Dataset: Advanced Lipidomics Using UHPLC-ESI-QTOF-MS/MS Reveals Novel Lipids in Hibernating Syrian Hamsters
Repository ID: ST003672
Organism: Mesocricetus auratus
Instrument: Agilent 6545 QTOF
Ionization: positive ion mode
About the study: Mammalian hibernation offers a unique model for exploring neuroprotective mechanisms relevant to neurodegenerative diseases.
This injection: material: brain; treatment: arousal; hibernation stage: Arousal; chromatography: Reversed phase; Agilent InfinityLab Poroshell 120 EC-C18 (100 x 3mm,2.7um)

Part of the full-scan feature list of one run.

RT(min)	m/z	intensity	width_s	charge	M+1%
8.39	726.541	1.1e3	10	-	-
8.41	629.550	1.5e3	8	1	48
8.41	793.556	8.3e2	10	-	-
8.42	796.585	3.7e3	9	1	50
8.42	692.559	2.0e3	12	1	46
8.42	106.966	1.4e3	60	-	-
8.42	743.604	8.2e2	22	-	-
8.42	435.378	7.7e2	122	-	-
8.44	770.565	1.3e3	8	1	48
8.44	188.968	1.0e3	60	-	-
8.44	148.954	8.4e2	71	-	-
8.44	171.155	8.3e2	69	-	-
8.46	790.540	2.7e3	9	1	50
8.46	800.660	2.5e3	9	1	49
8.46	792.552	1.8e3	12	-	-
8.46	213.009	1.3e3	71	-	-
8.46	822.643	9.9e2	10	-	-
8.47	816.589	1.5e3	12	1	60
8.47	850.557	1.2e3	17	-	-
8.47	477.369	9.5e2	99	-	-
8.47	558.426	8.2e2	82	1	41
8.47	172.115	7.9e2	95	-	-
8.47	924.582	7.1e2	6	-	-
8.49	764.521	2.7e3	11	1	43
8.49	385.378	1.3e3	140	-	-
8.49	165.055	9.9e2	111	-	-
8.49	178.124	9.6e2	17	-	-
8.49	114.110	7.8e2	280	-	-
8.51	828.622	2.2e3	10	1	48
8.51	830.645	1.9e3	12	-	-
8.51	786.499	1.3e3	13	1	54
8.52	808.665	3.9e3	9	1	51
8.52	443.305	2.9e3	11	-	-
8.52	719.591	1.3e3	9	1	64
8.52	669.577	1.0e3	10	1	64
8.52	888.622	1.0e3	9	1	67
8.52	800.589	9.0e2	12	-	-
8.52	906.668	7.5e2	7	1	79
8.54	395.305	3.7e3	10	-	-
8.54	409.321	3.0e3	10	1	35
